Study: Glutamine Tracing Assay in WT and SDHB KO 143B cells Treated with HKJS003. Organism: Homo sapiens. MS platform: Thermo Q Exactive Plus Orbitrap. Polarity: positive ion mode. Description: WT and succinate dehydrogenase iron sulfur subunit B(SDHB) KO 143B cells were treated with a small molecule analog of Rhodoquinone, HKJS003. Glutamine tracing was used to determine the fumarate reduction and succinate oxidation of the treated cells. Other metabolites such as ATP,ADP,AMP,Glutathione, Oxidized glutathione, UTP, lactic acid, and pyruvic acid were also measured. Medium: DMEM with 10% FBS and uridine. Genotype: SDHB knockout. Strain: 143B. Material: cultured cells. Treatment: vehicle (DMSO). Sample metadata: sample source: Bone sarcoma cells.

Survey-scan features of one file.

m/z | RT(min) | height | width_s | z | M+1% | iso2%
74.100 | 10.97 | 1.1e5 | 6 | - | - | -
528.941 | 10.97 | 8.9e4 | 19 | - | - | -
183.965 | 10.97 | 5.0e4 | 13 | - | - | -
139.075 | 10.97 | 3.6e4 | 15 | - | - | -
87.100 | 10.97 | 3.2e4 | 44 | - | - | -
626.904 | 10.97 | 3.0e4 | 7 | - | - | -
89.073 | 10.97 | 2.8e4 | 42 | - | - | -
552.017 | 10.99 | 6.4e4 | 22 | - | - | -
310.009 | 10.99 | 4.1e4 | 10 | - | - | -
337.016 | 10.99 | 3.8e4 | 12 | - | - | -
344.071 | 10.99 | 3.6e4 | 10 | - | - | -
279.102 | 10.99 | 3.3e4 | 51 | - | - | -
240.143 | 10.99 | 3.2e4 | 35 | - | - | -
234.185 | 10.99 | 3.2e4 | 42 | - | - | -
183.169 | 10.99 | 3.1e4 | 12 | - | - | -
333.003 | 10.99 | 3.1e4 | 17 | - | - | -
335.021 | 11.02 | 8.9e4 | 16 | - | - | -
118.091 | 11.02 | 4.9e4 | 10 | - | - | -
294.992 | 11.02 | 4.8e4 | 10 | - | - | -
188.129 | 11.02 | 3.6e4 | 25 | - | - | -
150.059 | 11.02 | 3.5e4 | 33 | - | - | -
301.070 | 11.04 | 9.2e4 | 12 | - | - | -
289.981 | 11.04 | 6.9e4 | 16 | - | - | -
256.030 | 11.04 | 6.8e4 | 12 | - | - | -
290.978 | 11.04 | 5.8e4 | 12 | - | - | -
118.083 | 11.04 | 4.2e4 | 13 | - | - | -
375.224 | 11.04 | 4.1e4 | 9 | - | - | -
420.332 | 11.04 | 3.4e4 | 12 | - | - | -
295.989 | 11.04 | 3.3e4 | 9 | - | - | -
244.191 | 11.04 | 3.3e4 | 36 | - | - | -
171.157 | 11.04 | 2.8e4 | 20 | - | - | -
107.086 | 11.04 | 2.6e4 | 22 | - | - | -
331.007 | 11.07 | 9.2e4 | 16 | - | - | -
236.998 | 11.07 | 8.2e4 | 17 | - | - | -
297.057 | 11.07 | 8.1e4 | 12 | - | - | -
293.994 | 11.07 | 7.1e4 | 19 | - | - | -
91.055 | 11.07 | 6.8e4 | 30 | - | - | -
260.044 | 11.07 | 5.8e4 | 15 | - | - | -
188.116 | 11.07 | 4.2e4 | 9 | - | - | -
216.160 | 11.07 | 3.8e4 | 62 | - | - | -
